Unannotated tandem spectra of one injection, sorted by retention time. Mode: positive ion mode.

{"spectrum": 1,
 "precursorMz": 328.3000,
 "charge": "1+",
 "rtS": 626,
 "mz": [93.8861, 98.9854, 156.1022, 174.9935, 175.9982, 250.2093, 282.2227],
 "abundance": [7, 100, 9, 12, 10, 7, 6]}

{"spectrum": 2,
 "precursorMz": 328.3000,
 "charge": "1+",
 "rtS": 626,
 "mz": [174.9123, 177.0737, 251.0051, 251.9902, 252.9857, 254.2746, 268.1037, 272.1682, 282.2598, 283.1801, 292.2999, 293.2517, 296.1892, 310.1744, 311.2994],
 "abundance": [15, 5, 57, 21, 100, 13, 7, 4, 5, 17, 4, 6, 5, 35, 32]}

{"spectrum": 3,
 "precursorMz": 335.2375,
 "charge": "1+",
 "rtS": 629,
 "mz": [95.1141, 148.9544, 205.1707, 221.2784, 223.0907, 225.1664, 233.1643, 243.2635, 247.1468, 249.2623, 271.1588, 275.1458, 277.2740, 279.1971, 281.2396, 289.1276, 290.1777, 291.2373, 299.2320, 303.2003, 305.2806, 307.2388, 317.2643, 318.2863, 327.1519],
 "abundance": [4, 10, 14, 4, 25, 6, 6, 18, 6, 5, 23, 7, 12, 45, 8, 8, 5, 4, 4, 10, 9, 6, 100, 30, 6]}

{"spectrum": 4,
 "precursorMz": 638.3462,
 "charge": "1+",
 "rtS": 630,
 "mz": [283.2653, 311.3004, 369.1868, 393.0913, 394.0936, 492.6866, 525.1859, 526.1901, 561.2054, 581.2530, 582.2518],
 "abundance": [6, 4, 14, 7, 6, 3, 9, 25, 14, 11, 100]}

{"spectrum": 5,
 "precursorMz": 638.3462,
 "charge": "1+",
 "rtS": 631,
 "mz": [481.2982, 526.3921, 561.2637, 580.5127, 581.3634, 582.2672, 583.1704, 593.3232, 620.2950, 621.3725],
 "abundance": [5, 4, 4, 4, 15, 100, 8, 26, 9, 27]}

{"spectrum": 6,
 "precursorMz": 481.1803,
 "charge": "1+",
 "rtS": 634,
 "mz": [387.1853, 395.0983, 425.1411, 433.1567, 451.1511],
 "abundance": [3, 24, 66, 3, 100]}

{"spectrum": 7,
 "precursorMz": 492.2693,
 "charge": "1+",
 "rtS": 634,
 "mz": [165.0331, 241.0652, 297.1286, 353.1915, 391.1478, 447.2111],
 "abundance": [8, 3, 6, 41, 21, 100]}

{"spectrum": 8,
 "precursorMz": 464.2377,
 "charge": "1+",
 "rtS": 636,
 "mz": [117.0109, 128.0405, 165.0329, 183.0435, 194.0596, 212.0703, 215.8516, 229.0048, 231.7679, 258.0312, 275.0121, 321.0896, 350.3187, 351.0319, 379.1109, 407.1055, 408.1085, 417.1636, 417.3720, 435.1742],
 "abundance": [3, 3, 15, 44, 13, 7, 3, 100, 3, 8, 9, 3, 4, 3, 17, 7, 38, 24, 3, 54]}

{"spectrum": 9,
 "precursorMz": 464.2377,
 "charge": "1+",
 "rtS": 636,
 "mz": [195.0578, 228.9761, 257.9995, 313.1003, 407.2396, 408.1092, 409.0955, 417.1884, 419.2621, 433.0298, 435.1754, 436.2487, 446.4198, 447.2699],
 "abundance": [9, 6, 18, 8, 15, 60, 15, 5, 9, 18, 100, 3, 18, 23]}

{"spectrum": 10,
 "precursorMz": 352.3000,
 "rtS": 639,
 "mz": [165.0403, 169.1062, 228.1761, 240.1365, 240.9483, 263.1827, 265.2715, 271.1968, 279.1643, 289.2426, 292.1521, 292.8995, 294.1922, 296.3585, 307.2697, 316.1754, 320.2307, 322.1335, 334.1450, 335.2423],
 "abundance": [88, 5, 5, 7, 4, 6, 3, 5, 4, 4, 6, 4, 100, 6, 28, 6, 5, 6, 44, 46]}

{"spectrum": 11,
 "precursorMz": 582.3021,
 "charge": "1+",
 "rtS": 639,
 "mz": [387.1984, 395.1065, 425.1173, 451.1699, 481.1806],
 "abundance": [3, 10, 12, 23, 100]}

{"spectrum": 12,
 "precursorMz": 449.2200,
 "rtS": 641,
 "mz": [95.0269, 165.0331, 166.0364, 167.0375, 241.0651, 242.0686, 297.1285, 298.1317, 299.1345, 353.1919, 354.1951, 355.1977, 391.1479, 392.1513, 393.1535, 449.2175],
 "abundance": [5, 35, 13, 4, 8, 8, 7, 17, 6, 17, 100, 48, 9, 45, 23, 93]}

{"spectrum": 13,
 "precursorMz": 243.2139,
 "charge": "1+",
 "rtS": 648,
 "mz": [105.1379, 107.0993, 109.0519, 119.0451, 121.0690, 123.1392, 131.0347, 133.1257, 135.0371, 137.0381, 145.0682, 146.9999, 149.1938, 159.0908, 161.0313, 163.1367, 173.1026, 175.1339, 187.0887, 201.0933, 211.1040, 215.1194, 225.1012],
 "abundance": [4, 4, 8, 13, 24, 5, 33, 17, 12, 3, 40, 26, 11, 61, 44, 6, 100, 18, 83, 38, 3, 44, 8]}

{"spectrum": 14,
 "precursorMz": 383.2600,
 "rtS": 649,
 "mz": [251.1516, 263.2009, 271.3073, 278.2617, 279.1948, 281.2301, 283.2124, 295.3692, 296.3447, 297.1472, 309.1819, 321.3682, 323.2485, 325.1918, 327.1221, 328.1622, 337.2578, 338.2494, 338.9943, 347.2438, 351.2846, 352.9271, 355.3784, 364.2332, 365.2660, 366.2888],
 "abundance": [8, 5, 6, 58, 3, 6, 4, 4, 30, 4, 3, 6, 18, 3, 38, 7, 10, 4, 5, 12, 23, 3, 5, 4, 100, 23]}

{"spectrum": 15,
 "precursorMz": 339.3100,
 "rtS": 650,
 "mz": [251.2353, 255.1670, 267.1321, 275.2935, 276.1814, 279.1384, 283.1852, 293.2477, 294.2165, 295.2721, 303.1995, 307.1787, 321.2273, 322.2920],
 "abundance": [3, 11, 10, 5, 8, 6, 8, 10, 100, 3, 6, 5, 56, 15]}

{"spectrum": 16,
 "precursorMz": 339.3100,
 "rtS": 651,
 "mz": [157.1837, 255.1152, 265.1774, 267.2397, 275.1363, 276.3020, 279.2820, 283.2727, 293.2427, 294.2099, 303.2743, 307.2547, 321.2115, 322.2708],
 "abundance": [4, 8, 3, 11, 4, 6, 5, 4, 4, 100, 4, 6, 49, 12]}

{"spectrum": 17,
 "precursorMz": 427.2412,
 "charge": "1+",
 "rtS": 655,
 "mz": [235.1780, 260.9345, 265.1996, 275.0658, 283.1294, 300.3566, 311.2253, 321.2159, 327.3605, 337.3085, 353.2548, 355.3096, 357.3077, 367.1766, 368.2932, 373.3392, 381.3041, 382.1476, 391.3004, 392.1706, 393.4247, 395.1734, 397.0548, 399.4005, 408.3174, 409.3345, 410.2114, 417.9467],
 "abundance": [6, 5, 4, 3, 4, 4, 3, 5, 4, 20, 7, 63, 4, 13, 5, 5, 21, 5, 10, 5, 4, 25, 28, 7, 10, 100, 31, 4]}

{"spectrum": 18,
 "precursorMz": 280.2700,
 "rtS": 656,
 "mz": [165.1184, 170.1938, 179.1055, 184.1372, 244.1741, 245.1904, 262.2436, 263.1996],
 "abundance": [4, 3, 3, 4, 3, 42, 10, 100]}

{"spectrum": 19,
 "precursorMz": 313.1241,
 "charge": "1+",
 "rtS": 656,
 "mz": [83.0541, 174.9725, 227.0189, 231.0558, 257.0369, 257.7686, 295.2168],
 "abundance": [47, 24, 8, 3, 100, 4, 5]}

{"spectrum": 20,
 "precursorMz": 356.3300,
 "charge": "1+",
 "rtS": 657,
 "mz": [103.0771, 108.0454, 200.0721, 270.1368, 285.0125, 286.0132, 287.0101, 307.1566, 314.1879, 326.0468],
 "abundance": [7, 14, 7, 50, 36, 100, 28, 18, 6, 11]}

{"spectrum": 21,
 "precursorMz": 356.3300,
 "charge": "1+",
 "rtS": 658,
 "mz": [226.0630, 227.0465, 253.1274, 255.1169, 266.9827, 268.1596, 269.0926, 270.0891, 279.2240, 284.2538, 293.2677, 296.2227, 297.0955, 299.0944, 300.1111, 307.1750, 310.2367, 311.2685, 315.1847, 320.2822, 321.2546, 323.9916, 325.1982, 326.0922, 326.8893, 328.1482, 338.2157, 339.1166],
 "abundance": [9, 7, 7, 7, 17, 30, 30, 77, 15, 8, 11, 17, 8, 9, 13, 69, 15, 77, 8, 9, 11, 14, 8, 14, 7, 10, 100, 85]}

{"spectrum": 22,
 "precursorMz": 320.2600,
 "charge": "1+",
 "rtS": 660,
 "mz": [177.2267, 223.0560, 285.2706, 288.2830, 292.2770, 302.2915, 303.3173, 304.3218, 311.6996],
 "abundance": [4, 4, 5, 5, 6, 31, 100, 4, 3]}

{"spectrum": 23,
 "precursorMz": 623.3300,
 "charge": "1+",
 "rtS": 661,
 "mz": [117.0114, 147.0224, 147.1187, 159.0224, 165.0331, 210.9954, 211.0542, 215.0856, 229.0053, 297.1284, 305.0378, 323.1808, 331.0895, 353.1916, 361.1007, 371.2031, 387.1531, 417.1636, 433.1586, 434.1627, 435.1647, 511.1974, 623.3254],
 "abundance": [100, 13, 4, 9, 17, 3, 7, 15, 7, 4, 5, 12, 13, 27, 49, 12, 24, 83, 6, 10, 4, 3, 38]}

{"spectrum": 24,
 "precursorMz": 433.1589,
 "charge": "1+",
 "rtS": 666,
 "mz": [215.1054, 223.0284, 244.9443, 279.0692, 321.0066, 335.1803, 377.0814, 388.1739, 433.1537],
 "abundance": [11, 10, 14, 31, 39, 10, 100, 4, 14]}

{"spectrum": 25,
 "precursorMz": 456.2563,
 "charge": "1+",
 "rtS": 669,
 "mz": [151.9048, 250.2115, 313.1235, 318.9543, 325.2515, 355.9265, 388.9227, 392.2715, 410.2811, 410.3458, 412.3022, 422.4380, 438.2738],
 "abundance": [6, 7, 10, 6, 11, 8, 6, 11, 100, 6, 10, 7, 10]}

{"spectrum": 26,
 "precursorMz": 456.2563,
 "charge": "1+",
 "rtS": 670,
 "mz": [175.1839, 248.2507, 259.1962, 324.2896, 325.3376, 364.3350, 367.3363, 375.3617, 384.3359, 392.3752, 393.3319, 394.3767, 396.2859, 398.3492, 403.2032, 410.3927, 411.3566, 412.3138, 413.2440, 417.7278, 420.2020, 421.2913, 424.3904, 438.2741, 439.3130, 439.9383, 446.8166, 448.3315],
 "abundance": [4, 6, 5, 9, 6, 4, 4, 7, 4, 12, 37, 5, 4, 4, 7, 100, 30, 42, 4, 4, 5, 12, 5, 77, 85, 5, 8, 6]}

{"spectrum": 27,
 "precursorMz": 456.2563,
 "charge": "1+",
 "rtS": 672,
 "mz": [175.1754, 202.1289, 234.1369, 283.1766, 306.2603, 310.0984, 322.2248, 325.3860, 346.2677, 364.2952, 366.4417, 369.1946, 375.4108, 382.3221, 386.3102, 392.4248, 393.3205, 394.3416, 396.1418, 410.3024, 411.2943, 412.2410, 413.1293, 420.2905, 421.3236, 426.2673, 438.2658, 439.2719],
 "abundance": [3, 3, 4, 4, 3, 3, 5, 9, 3, 4, 7, 5, 4, 7, 4, 10, 29, 6, 7, 91, 35, 29, 5, 7, 10, 4, 49, 100]}

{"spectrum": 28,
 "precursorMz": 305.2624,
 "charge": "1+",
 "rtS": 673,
 "mz": [123.1122, 133.1207, 137.0685, 151.1177, 177.1343, 179.1604, 205.1835, 207.1594, 217.1919, 219.2047, 221.2279, 223.1376, 227.2327, 231.1862, 233.2065, 235.1786, 243.2658, 245.1327, 249.1451, 259.2063, 263.2272, 269.2854, 270.2087, 273.1302, 277.3424, 287.1900, 288.2767, 296.8422],
 "abundance": [4, 10, 5, 71, 5, 6, 5, 5, 6, 4, 5, 6, 4, 8, 6, 10, 15, 15, 26, 22, 10, 12, 4, 33, 17, 100, 35, 8]}

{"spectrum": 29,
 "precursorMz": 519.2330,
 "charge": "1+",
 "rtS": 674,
 "mz": [181.0280, 203.0853, 233.0962, 313.1235, 331.1341, 369.1867, 387.1973, 463.1695, 519.2328],
 "abundance": [2, 3, 41, 4, 3, 13, 3, 49, 100]}

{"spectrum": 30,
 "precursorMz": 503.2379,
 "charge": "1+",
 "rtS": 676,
 "mz": [315.1331, 353.2178, 371.2162, 447.1820, 485.3733, 486.4282],
 "abundance": [60, 81, 100, 35, 6, 5]}

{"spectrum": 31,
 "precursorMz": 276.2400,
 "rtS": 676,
 "mz": [161.0774, 175.1761, 241.2122, 258.2221, 259.1615],
 "abundance": [7, 6, 19, 12, 100]}

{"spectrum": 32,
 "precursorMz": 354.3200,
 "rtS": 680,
 "mz": [103.0764, 119.0715, 148.0888, 251.9189, 354.3157],
 "abundance": [100, 4, 3, 3, 3]}

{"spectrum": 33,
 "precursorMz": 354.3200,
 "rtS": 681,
 "mz": [103.0544, 163.1972, 175.1186, 267.0238, 280.2801, 282.2969, 285.1274, 291.3153, 294.2108, 297.2640, 298.1618, 309.1999, 312.2894, 318.3337, 319.2697, 322.3419, 336.2931, 337.2389, 339.0813],
 "abundance": [100, 4, 63, 31, 4, 7, 5, 3, 9, 4, 7, 20, 5, 19, 3, 12, 56, 51, 7]}

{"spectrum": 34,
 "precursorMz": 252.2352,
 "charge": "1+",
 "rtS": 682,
 "mz": [124.0375, 137.1257, 142.1363, 149.0523, 154.0779, 161.1704, 164.0615, 167.0876, 175.0969, 176.1538, 178.1496, 182.2253, 192.2129, 194.2107, 196.1392, 207.2596, 208.1114, 210.1227, 217.2192, 224.2155, 234.1976, 235.1497, 243.1679],
 "abundance": [4, 6, 4, 3, 3, 5, 4, 6, 6, 7, 4, 4, 3, 3, 29, 5, 4, 4, 17, 6, 62, 100, 29]}

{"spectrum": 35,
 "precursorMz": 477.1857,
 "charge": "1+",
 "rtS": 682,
 "mz": [260.9953, 289.0270, 337.0274, 393.0908, 421.1225, 449.1539, 477.1854],
 "abundance": [12, 5, 32, 100, 22, 13, 18]}

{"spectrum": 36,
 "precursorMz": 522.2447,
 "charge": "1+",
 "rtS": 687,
 "mz": [303.1716, 337.0266, 393.0905, 421.1224, 449.1524, 451.1663, 477.1852],
 "abundance": [3, 10, 97, 76, 17, 4, 100]}

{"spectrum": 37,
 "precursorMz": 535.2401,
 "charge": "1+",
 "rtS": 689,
 "mz": [300.1043, 328.0155, 417.7441, 418.3672, 447.4435, 448.2598, 453.4665, 463.5039, 467.2496, 468.1755, 471.3076, 472.2653, 475.2460, 477.3580, 478.5175, 479.2947, 481.5746, 489.2268, 493.3367, 499.4677, 503.3906, 506.5826, 507.2548, 513.9710, 516.8062, 517.4282, 518.4171, 526.5144],
 "abundance": [4, 6, 5, 4, 5, 5, 4, 5, 100, 5, 6, 7, 7, 8, 5, 15, 7, 6, 4, 4, 6, 4, 4, 5, 25, 39, 10, 11]}

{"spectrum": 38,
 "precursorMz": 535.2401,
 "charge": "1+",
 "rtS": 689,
 "mz": [237.1558, 254.2801, 299.3118, 328.1024, 418.1671, 447.2656, 448.1983, 463.3596, 467.2150, 468.6616, 472.1369, 475.1649, 477.2801, 478.4092, 479.3069, 481.5441, 499.4769, 503.3533, 504.5636, 505.2528, 507.4046, 512.9045, 516.5825, 517.3517, 518.3662],
 "abundance": [4, 3, 5, 5, 8, 4, 6, 12, 100, 4, 3, 3, 6, 5, 8, 12, 3, 5, 9, 3, 16, 3, 10, 24, 6]}

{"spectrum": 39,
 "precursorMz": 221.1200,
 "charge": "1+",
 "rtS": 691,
 "mz": [93.9900, 111.1327, 133.1575, 136.9499, 147.1459, 149.1740, 151.1199, 161.0316, 162.9903, 165.0231, 165.8021, 175.2271, 177.2117, 179.0660, 179.9681, 189.0250, 193.1567, 203.2043],
 "abundance": [3, 9, 7, 6, 6, 4, 17, 5, 6, 100, 6, 8, 7, 8, 6, 4, 38, 75]}

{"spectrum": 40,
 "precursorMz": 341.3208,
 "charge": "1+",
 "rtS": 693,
 "mz": [114.1473, 172.1673, 196.0470, 205.2003, 207.2128, 210.1663, 223.1105, 224.0494, 241.1474, 251.1509, 252.1985, 267.1389, 269.1409, 275.1974, 277.0948, 278.2066, 279.1961, 281.1746, 285.1932, 293.1506, 294.2257, 295.2390, 296.2115, 305.1515, 309.2147, 323.2106, 324.1596, 325.2227],
 "abundance": [9, 7, 27, 4, 4, 7, 64, 4, 5, 34, 6, 3, 20, 5, 25, 100, 10, 4, 4, 46, 11, 7, 48, 9, 8, 86, 15, 4]}

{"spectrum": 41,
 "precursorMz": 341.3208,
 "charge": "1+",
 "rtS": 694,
 "mz": [114.1288, 153.1574, 172.1298, 180.1774, 196.1173, 207.1875, 222.1260, 223.1269, 225.1760, 251.1362, 252.1678, 267.1892, 269.2120, 275.3020, 277.2158, 278.2331, 279.1944, 281.2687, 285.1449, 293.2000, 294.1315, 295.1905, 296.2246, 297.2916, 305.1443, 309.1954, 323.2265, 324.2275],
 "abundance": [6, 3, 6, 4, 36, 5, 3, 56, 4, 40, 7, 4, 14, 4, 16, 100, 10, 4, 5, 42, 9, 13, 61, 4, 10, 7, 76, 18]}

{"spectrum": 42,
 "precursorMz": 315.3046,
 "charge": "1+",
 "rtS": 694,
 "mz": [107.0224, 127.8817, 147.0835, 187.1135, 259.1559, 269.1896, 286.3329, 297.1839, 298.2186],
 "abundance": [24, 28, 33, 100, 38, 37, 26, 48, 64]}

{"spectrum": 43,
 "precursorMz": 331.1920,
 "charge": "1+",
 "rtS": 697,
 "mz": [108.1476, 175.0528, 176.9604, 203.2121, 227.1234, 244.1783, 247.2596, 253.0753, 255.0269, 257.2430, 261.1089, 271.1541, 273.3175, 274.3372, 275.1266, 277.3208, 285.3022, 287.2618, 289.2168, 295.2206, 299.2081, 303.3727, 313.1618, 314.1993, 317.3055],
 "abundance": [5, 15, 8, 6, 3, 9, 5, 61, 39, 4, 3, 22, 5, 8, 100, 6, 7, 10, 3, 3, 7, 7, 72, 7, 3]}

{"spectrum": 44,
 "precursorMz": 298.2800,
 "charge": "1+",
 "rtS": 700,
 "mz": [97.0951, 111.0359, 165.1410, 179.1283, 207.1275, 225.1466, 226.1649, 244.1813, 245.1939, 263.2007, 280.2178, 281.1902],
 "abundance": [4, 4, 5, 3, 3, 21, 39, 5, 22, 63, 100, 80]}

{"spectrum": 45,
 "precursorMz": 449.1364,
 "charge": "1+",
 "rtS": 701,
 "mz": [98.9852, 99.0274, 147.1185, 159.0222, 161.1339, 166.9946, 178.9944, 181.0101, 189.1656, 197.0053, 215.0857, 223.0542, 242.9667, 257.0425, 260.9774, 279.1171, 313.1052, 337.0070, 369.1690, 393.0707, 449.1358],
 "abundance": [1, 21, 7, 1, 1, 1, 2, 2, 1, 7, 1, 1, 1, 2, 11, 1, 2, 3, 4, 9, 100]}

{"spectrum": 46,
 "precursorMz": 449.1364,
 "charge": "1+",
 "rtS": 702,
 "mz": [99.0062, 196.9662, 239.0798, 242.9944, 257.0532, 260.9796, 279.0780, 313.0946, 333.0919, 335.1948, 336.9845, 354.2359, 369.1510, 392.3200, 393.0750],
 "abundance": [14, 19, 5, 5, 7, 5, 3, 8, 4, 11, 27, 4, 18, 9, 100]}

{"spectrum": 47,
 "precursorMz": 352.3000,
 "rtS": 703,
 "mz": [210.0770, 217.1187, 219.1118, 253.1852, 254.8361, 271.2384, 273.1191, 278.1855, 279.3051, 280.2699, 289.2657, 292.2220, 293.1787, 294.0599, 296.1988, 306.2689, 307.2379, 308.2594, 309.1471, 310.3060, 316.1498, 317.2538, 320.2315, 323.9996, 331.6931, 334.3014, 335.2972, 343.2566],
 "abundance": [7, 4, 4, 4, 5, 5, 6, 6, 5, 5, 10, 14, 8, 12, 15, 9, 26, 5, 6, 6, 10, 12, 26, 7, 7, 100, 100, 7]}

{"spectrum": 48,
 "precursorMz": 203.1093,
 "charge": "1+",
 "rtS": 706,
 "mz": [145.0904, 161.0409, 175.1670, 185.0877],
 "abundance": [5, 100, 11, 10]}

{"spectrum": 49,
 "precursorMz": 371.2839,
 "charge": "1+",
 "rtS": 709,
 "mz": [227.1401, 268.2552, 281.2171, 299.1939, 353.2422, 355.1154],
 "abundance": [6, 14, 8, 100, 49, 7]}

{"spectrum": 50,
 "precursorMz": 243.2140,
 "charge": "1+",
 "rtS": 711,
 "mz": [105.0172, 109.0831, 119.1474, 121.0728, 123.1285, 131.0354, 133.0957, 135.1403, 145.0557, 147.0755, 149.0758, 159.0410, 161.1043, 163.1605, 168.9539, 173.0852, 175.1172, 187.1288, 201.1547, 211.1000, 215.1185, 225.2492],
 "abundance": [4, 6, 8, 15, 6, 30, 13, 11, 35, 27, 13, 55, 43, 6, 4, 100, 20, 72, 34, 11, 31, 11]}

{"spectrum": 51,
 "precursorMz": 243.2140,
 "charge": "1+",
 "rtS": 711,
 "mz": [95.0691, 107.1390, 109.1086, 119.0909, 121.0981, 131.0819, 133.0691, 135.1049, 145.0568, 147.1729, 149.1134, 159.1237, 161.1005, 173.1259, 175.1435, 187.1304, 201.1481, 211.2364, 215.1623, 225.2819],
 "abundance": [4, 3, 7, 7, 13, 26, 13, 13, 32, 29, 9, 50, 42, 100, 15, 84, 38, 5, 32, 12]}

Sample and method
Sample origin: Mus musculus
Instrument: LTQ Orbitrap Velos
Preparation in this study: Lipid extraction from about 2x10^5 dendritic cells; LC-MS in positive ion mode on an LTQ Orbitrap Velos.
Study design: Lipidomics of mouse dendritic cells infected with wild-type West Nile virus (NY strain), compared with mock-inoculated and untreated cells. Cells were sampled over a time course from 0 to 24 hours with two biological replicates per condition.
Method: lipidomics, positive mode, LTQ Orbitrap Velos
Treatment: mock inoculum
Time: 24 h
Material: dendritic cells
Project: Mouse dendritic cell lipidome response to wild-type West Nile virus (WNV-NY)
